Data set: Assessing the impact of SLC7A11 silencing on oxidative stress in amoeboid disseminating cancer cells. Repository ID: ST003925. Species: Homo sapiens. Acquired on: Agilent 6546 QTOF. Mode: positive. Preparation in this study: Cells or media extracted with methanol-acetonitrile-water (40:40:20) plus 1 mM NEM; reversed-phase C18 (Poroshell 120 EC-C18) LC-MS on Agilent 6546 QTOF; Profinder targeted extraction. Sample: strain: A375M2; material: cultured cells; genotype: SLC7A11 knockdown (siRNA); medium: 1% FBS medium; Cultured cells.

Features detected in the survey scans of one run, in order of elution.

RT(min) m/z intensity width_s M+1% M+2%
0.13 352.338 6.7e3 8 - -
0.13 539.441 5.7e3 5 - -
0.15 604.494 2.5e4 4 49 -
0.15 525.285 7.7e3 6 - -
0.15 614.479 7.1e3 5 - -
0.15 701.390 7.0e3 8 - -
0.15 658.506 5.2e3 5 - -
0.17 288.921 2.0e4 3 - -
0.17 101.107 1.9e4 4 - -
0.17 220.933 1.4e4 3 - -
0.17 104.106 1.3e4 4 - -
0.17 481.259 1.0e4 5 - -
0.17 574.459 8.7e3 4 - -
0.17 134.099 7.6e3 25 - -
0.17 418.878 7.6e3 3 - -
0.18 282.903 2.4e4 4 - -
0.18 475.322 7.1e3 6 - -
0.18 396.883 7.1e3 5 - -
0.20 474.831 1.7e4 5 - -
0.20 328.896 1.4e4 5 - -
0.20 458.853 1.4e4 4 - -
0.20 215.920 9.5e3 6 - -
0.20 554.595 5.7e3 9 43 -
0.20 355.367 5.5e3 5 - -
0.20 350.210 5.3e3 7 - -
0.20 322.345 5.2e3 4 - -
0.22 214.926 2.2e4 5 - -
0.22 128.019 2.1e4 7 - -
0.22 162.973 2.0e4 5 - -
0.22 218.909 9.5e3 26 - -
0.22 627.648 9.3e3 9 - -
0.22 170.927 9.2e3 5 - -
0.22 182.961 7.4e3 4 - -
0.22 125.986 7.2e3 8 - -
0.23 140.001 2.3e4 8 - -
0.23 186.006 1.8e4 10 - -
0.23 168.911 1.1e4 11 - -
0.23 100.956 6.2e3 12 - -
0.25 174.877 1.4e4 12 - -
0.25 126.967 8.7e3 8 - -
0.25 210.888 6.3e3 9 - -
0.25 220.882 5.6e3 5 - -
0.25 145.909 5.3e3 10 - -
0.28 382.821 7.1e3 10 - -
0.30 160.180 2.3e4 8 10 -
0.30 143.153 1.1e4 10 - -
0.32 320.851 9.6e3 9 - -
0.33 252.864 1.3e4 14 - -
0.33 282.891 1.2e4 11 22 25
0.35 120.936 1.8e4 6 - -
0.35 185.892 5.5e3 12 - -
0.35 518.793 5.0e3 9 - -
0.37 118.947 1.1e4 17 - -
0.37 224.885 8.3e3 10 - -
0.37 304.886 7.3e3 9 - -
0.37 109.942 5.6e3 16 - -
0.38 450.808 1.3e4 11 - -
0.38 233.891 1.0e4 12 - -
0.38 340.846 6.4e3 12 - -
0.38 225.901 5.4e3 15 - -
0.38 100.963 5.4e3 13 - -
0.40 218.888 8.0e3 12 - -
0.42 255.943 9.6e3 15 - -
0.42 206.928 8.6e3 8 - -
0.42 642.737 6.7e3 10 - -
0.42 456.825 6.3e3 12 - -
0.43 410.816 1.0e4 14 - -
0.43 626.769 9.3e3 12 - -
0.43 321.871 6.3e3 10 - -
0.43 648.752 5.4e3 9 - -
0.43 216.921 5.1e3 15 - -
0.45 196.916 1.6e4 53 - -
0.45 434.842 1.2e4 13 - -
0.47 116.088 6.6e3 25 - -
0.47 824.712 5.1e3 11 - -
0.48 604.790 1.7e4 15 - -
0.48 802.731 1.0e4 12 - -
0.48 632.787 6.5e3 12 - -
0.48 314.878 5.5e3 12 - -
0.48 207.923 5.1e3 21 - -
0.52 466.327 1.1e4 18 32 -
0.52 978.693 6.2e3 14 - -
0.52 788.743 5.6e3 62 - -
0.52 964.700 5.5e3 19 - -
0.52 107.962 5.0e3 19 - -
0.55 780.752 1.4e4 75 - -
0.55 354.859 5.3e3 65 - -
0.57 590.802 1.3e4 60 - -
0.57 532.408 9.6e3 21 - -
0.57 408.852 5.0e3 37 - -
0.58 118.086 9.2e3 30 - -
0.58 110.939 5.8e3 32 - -
0.60 942.728 8.8e3 38 - -
0.60 567.845 5.2e3 13 - -
0.62 531.405 2.2e4 22 - -
0.62 1102.722 7.7e3 32 - -
0.62 1132.678 7.5e3 49 - -
0.62 392.883 6.5e3 64 - -
0.62 391.884 6.2e3 73 - -
0.63 198.961 1.2e4 13 - -
0.63 904.780 1.2e4 27 - -
0.63 766.765 1.2e4 40 - -
0.63 394.872 7.2e3 74 - -
0.63 1080.768 6.3e3 17 - -
0.65 1078.763 1.1e4 33 - -
0.65 750.796 1.0e4 33 - -
0.65 1118.689 8.6e3 31 - -
0.65 358.881 8.4e3 37 - -
0.65 1292.684 7.3e3 12 - -
0.65 1294.653 6.4e3 29 - -
0.65 1102.736 5.1e3 11 - -
0.67 126.054 2.1e4 53 - -
0.67 924.782 1.1e4 50 - -
0.67 1292.672 1.0e4 38 - -
0.67 568.846 5.9e3 47 - -
0.67 1254.736 5.7e3 11 - -
0.67 942.744 5.3e3 10 - -
0.68 728.818 1.6e4 31 - -
0.68 528.896 1.1e4 30 - -
0.68 574.835 1.1e4 59 - -
0.68 704.858 6.2e3 34 - -
0.68 1308.639 6.1e3 13 - -
0.68 880.821 5.7e3 28 - -
0.70 918.769 1.6e4 34 - -
0.70 405.845 1.2e4 48 - -
0.70 1080.743 1.1e4 26 - -
0.70 926.763 6.9e3 16 - -
0.70 1254.725 6.4e3 28 - -
0.72 178.974 5.8e3 42 - -
0.72 1468.652 5.2e3 9 - -
0.72 100.075 5.1e3 42 - -
0.73 1116.710 1.4e4 45 19 -
0.73 926.757 8.3e3 28 - -
0.73 1270.693 6.3e3 34 - -
0.75 726.838 1.9e4 36 - -
0.75 1100.744 1.0e4 42 - -
0.75 177.974 6.7e3 28 - -
0.77 902.800 1.3e4 37 21 29
0.77 581.808 1.2e4 42 - -
0.77 1490.614 5.5e3 37 39 60
0.78 567.847 5.6e3 25 - -
0.78 757.769 5.4e3 19 - -
0.80 940.747 1.7e4 51 19 20
0.80 356.892 8.8e3 66 - -
0.82 1094.731 1.2e4 37 - -
0.83 1314.666 6.2e3 27 - -
0.83 1314.649 6.1e3 29 - -
0.83 1468.634 5.8e3 38 - -
0.85 252.143 1.1e4 55 - -
0.85 603.788 5.9e3 37 - -
0.85 1452.669 5.2e3 32 - -
0.87 114.091 5.3e3 36 - -
0.87 926.780 5.1e3 8 - -
0.88 1122.724 5.8e3 49 - -
0.90 414.848 5.5e3 12 - -
0.92 1276.707 6.5e3 31 - -
0.97 956.715 1.2e4 54 - -
0.97 594.839 6.6e3 37 - -
0.98 572.858 1.5e4 57 - -
0.98 946.763 6.4e3 51 - -
1.00 770.802 7.3e3 60 - -
1.02 1138.692 8.4e3 54 - -
1.02 978.695 5.8e3 26 - -
1.03 764.785 2.2e4 63 - -
1.05 748.820 1.3e4 52 - -
1.07 946.772 6.4e3 9 - -
1.10 396.895 1.9e4 73 - -
1.10 750.797 6.2e3 34 - -
1.10 1100.758 5.1e3 7 - -
1.13 136.061 8.4e3 45 - -
1.15 978.694 6.2e3 51 - -
1.15 120.953 5.4e3 81 - -
1.17 962.729 9.8e3 70 - -
1.17 1116.720 8.4e3 9 - -
1.18 1154.658 5.2e3 41 - -
1.20 508.000 6.6e3 34 - -
1.22 419.085 6.1e3 54 - -
1.25 398.873 1.2e4 136 - -
1.25 786.767 1.1e4 73 - -
1.27 594.839 9.0e3 50 - -
1.30 394.850 9.2e3 106 - -
1.30 766.757 5.7e3 15 - -
1.32 808.748 7.3e3 61 - -
1.32 197.923 6.9e3 25 - -
1.33 418.877 9.9e3 102 - -
1.33 427.826 5.3e3 44 - -
1.38 214.926 1.9e4 42 - -
1.42 610.805 1.5e4 107 - -
1.48 196.916 1.6e4 15 - -
1.48 202.924 1.5e4 111 - -
1.48 923.008 7.5e3 51 - -
1.57 200.928 1.0e4 110 - -
1.58 201.101 7.2e3 61 - -
1.58 414.850 6.5e3 16 - -
1.60 440.859 6.3e3 90 - -
1.65 196.916 1.6e4 14 - -
1.65 802.732 8.5e3 107 - -
1.65 207.923 5.1e3 37 - -
1.68 198.917 6.4e3 53 - -
1.77 648.752 6.4e3 32 - -
1.82 420.855 5.5e3 95 - -
1.83 118.927 9.9e3 149 - -
1.85 198.917 7.4e3 20 - -
1.88 398.884 5.2e3 8 - -
1.90 824.718 5.2e3 13 - -
1.93 198.962 5.7e3 19 - -
1.93 216.896 5.5e3 22 - -
1.97 444.799 7.8e3 61 - -
1.97 413.849 5.3e3 61 - -
2.02 228.923 6.4e3 27 - -
2.03 214.927 2.2e4 36 - -
2.03 278.905 8.7e3 87 - -
2.03 314.878 5.3e3 78 - -
2.05 824.714 5.1e3 66 - -
2.07 642.737 6.4e3 66 - -
2.10 242.916 9.5e3 76 - -
2.10 396.890 7.6e3 14 - -
2.12 626.770 1.0e4 87 - -
2.12 654.768 5.8e3 59 - -
2.13 304.885 6.3e3 57 - -
2.15 434.843 1.9e4 91 - -
2.15 271.916 5.2e3 60 - -
2.17 648.752 6.5e3 38 - -
2.18 196.916 1.6e4 49 - -
2.20 590.803 6.9e3 42 - -
2.23 258.881 9.4e3 55 - -
2.23 218.910 8.7e3 102 - -
2.25 298.869 1.6e4 63 - -
2.25 406.852 8.5e3 65 - -
2.25 200.900 5.3e3 116 - -
2.28 230.889 1.3e4 63 - -
2.28 764.785 5.4e3 28 - -
2.30 456.825 9.6e3 68 - -
2.32 224.885 8.5e3 35 - -
2.32 396.897 7.7e3 24 - -
2.32 472.791 5.2e3 53 - -
2.33 218.889 1.1e4 81 - -
2.35 410.817 1.1e4 100 - -
2.35 414.840 1.1e4 140 - -
2.37 212.879 8.5e3 62 - -
2.37 226.896 5.1e3 61 - -
2.38 302.891 9.8e3 77 - -
2.40 236.909 6.7e3 14 - -
2.42 786.769 5.4e3 37 - -
2.45 450.810 1.2e4 69 - -
2.45 252.864 7.5e3 55 - -
2.47 632.787 9.0e3 88 - -
2.48 174.877 5.4e3 39 - -
2.50 126.936 1.1e4 65 - -
2.50 550.871 5.1e3 6 - -
2.53 117.931 1.4e4 75 - -
2.53 321.872 5.0e3 55 - -
2.57 396.893 8.2e3 11 - -
2.57 233.890 7.5e3 54 - -
2.57 648.757 7.2e3 13 - -
2.60 959.960 6.9e3 34 - -
2.62 246.933 1.7e4 114 - -
2.62 198.961 5.1e3 15 - -
2.65 654.770 5.1e3 10 - -
2.67 218.185 7.7e3 7 - -
2.68 376.902 7.3e3 13 - -
2.68 394.840 5.2e3 5 - -
2.70 109.942 1.3e4 60 - -
2.70 118.947 1.3e4 5 - -
2.70 396.885 1.3e4 28 - -
2.70 206.928 6.3e3 42 - -
2.70 418.866 5.7e3 13 - -
2.72 282.892 2.1e4 6 20 16
2.72 182.927 1.6e4 13 - -
2.72 217.913 8.4e3 6 - -
2.73 396.872 2.3e4 12 - -
2.73 241.964 1.0e4 13 - -
2.73 180.938 9.4e3 13 - -
2.73 572.834 5.9e3 8 - -
2.73 258.917 5.9e3 9 - -
2.73 378.862 5.7e3 12 - -
2.75 199.940 2.4e4 13 - -
2.75 200.937 2.3e4 13 - -
2.75 181.930 1.5e4 13 - -
2.75 120.953 1.2e4 14 - -
2.75 189.935 1.2e4 11 - -
2.75 464.847 9.2e3 11 - -
2.75 244.945 8.6e3 13 - -
2.75 102.961 6.1e3 12 - -
2.77 307.940 1.8e4 12 - -
2.77 334.890 1.0e4 11 - -
2.77 398.868 8.4e3 10 22 -
2.77 104.940 7.6e3 13 - -
2.77 238.919 5.6e3 11 - -
2.77 450.867 5.1e3 10 - -
2.78 131.471 8.5e3 11 - -
2.78 162.919 8.3e3 13 19 -
2.78 397.873 8.3e3 12 - -
2.78 216.950 6.8e3 13 - -
2.78 309.939 6.2e3 11 - -
2.78 594.805 5.7e3 11 43 54
2.78 466.844 5.5e3 10 - -
2.78 190.898 5.4e3 11 - -
2.78 267.927 5.3e3 12 - -
2.80 200.919 1.5e4 12 34 -
2.80 220.921 1.1e4 14 23 -
2.80 308.891 9.3e3 11 64 -
2.80 119.964 7.8e3 10 - -
2.80 102.951 7.2e3 11 - -
2.80 103.943 6.8e3 12 - -
2.80 288.909 6.7e3 15 - -
2.80 201.919 6.4e3 12 - -
2.80 145.446 5.8e3 11 - -
2.80 190.435 5.4e3 9 - -
2.82 111.459 1.5e4 11 - -
2.82 210.425 1.0e4 11 - -
2.82 115.956 8.1e3 11 - -
2.82 297.906 6.0e3 11 - -
2.82 418.856 5.7e3 9 - -
2.82 419.843 5.4e3 10 - -
2.82 222.907 5.1e3 11 - -
2.83 209.924 2.1e4 11 - -
2.83 286.914 1.1e4 13 - -
2.83 288.897 9.0e3 14 29 -
2.83 143.969 7.6e3 12 - -
2.83 309.888 6.8e3 12 60 -
2.83 418.846 6.0e3 12 - -
2.83 532.822 5.7e3 11 - -
2.83 102.453 5.6e3 9 - -
2.83 206.893 5.1e3 10 - -
2.85 100.963 2.4e4 13 - -
2.85 220.909 1.7e4 12 - -
2.85 266.926 1.7e4 14 - -
2.85 101.953 1.3e4 11 - -
2.85 210.923 1.0e4 11 - -
2.85 221.955 7.0e3 12 26 -
2.85 244.911 6.4e3 9 35 -
2.85 244.412 6.3e3 10 - -
2.85 222.941 5.9e3 11 - -
2.85 335.890 5.5e3 11 - -
2.85 268.946 5.1e3 11 - -
2.85 342.878 5.0e3 9 - -
2.87 138.972 2.1e4 10 - -
2.87 144.946 1.9e4 10 - -
2.87 111.957 1.7e4 12 - -
2.87 130.948 1.2e4 12 - -
2.87 243.912 1.0e4 10 - -
2.87 145.945 8.5e3 11 - -
2.87 124.961 8.3e3 11 - -
2.87 221.909 7.4e3 11 - -
2.87 308.942 7.3e3 11 - -
2.87 140.970 6.0e3 10 - -
2.87 118.974 5.6e3 12 - -
2.87 336.889 5.4e3 12 - -
2.87 448.869 5.4e3 11 - -
2.88 334.901 5.9e3 14 - -
2.90 218.929 1.3e4 3 - -
2.90 240.899 1.2e4 3 - -
2.90 222.888 1.0e4 3 - -
2.90 959.960 6.9e3 6 - -
2.92 218.185 8.9e3 9 - -
2.93 144.101 1.2e4 5 - -
2.93 428.929 1.0e4 4 - -
2.93 310.890 1.0e4 5 - -
2.93 263.145 8.3e3 5 - -
2.93 722.854 7.1e3 4 - -
2.93 204.956 6.5e3 5 - -
2.93 126.127 6.1e3 13 - -
2.93 356.907 6.1e3 4 - -
2.95 272.943 2.1e4 4 22 17
2.95 164.920 1.5e4 4 - -
2.95 340.930 1.1e4 4 - -
2.95 408.917 1.1e4 5 - -
2.95 332.873 8.9e3 6 - -
2.95 748.853 7.9e3 4 - -
2.95 400.863 7.4e3 5 - -
2.95 544.892 7.1e3 5 - -
2.95 288.918 6.9e3 4 - -
2.95 536.834 6.5e3 5 - -
2.95 790.842 5.7e3 4 - -
2.95 130.135 5.7e3 8 - -
2.95 952.815 5.5e3 4 - -
2.97 354.867 2.2e4 5 - -
2.97 264.898 2.1e4 5 - -
2.97 490.841 1.9e4 5 - -
2.97 694.801 1.6e4 4 - -
2.97 422.854 1.5e4 5 - -
2.97 558.828 1.4e4 5 - -
2.97 468.848 1.0e4 5 - -
2.97 672.809 8.8e3 4 - -
2.97 604.823 8.2e3 5 - -
2.97 740.798 8.0e3 5 - -
2.97 332.885 7.7e3 5 - -
2.97 514.870 7.4e3 5 - -
2.97 816.839 6.9e3 4 - -
2.97 884.826 6.6e3 4 - -
2.97 808.784 6.4e3 5 - -
2.97 680.864 6.4e3 5 - -
2.97 612.881 6.2e3 5 - -
2.97 302.854 5.6e3 4 - -
2.97 476.904 5.5e3 4 - -
2.97 162.950 5.4e3 4 - -
2.97 944.757 5.2e3 4 - -
2.97 876.769 5.2e3 4 - -
2.98 158.963 2.5e4 5 - -
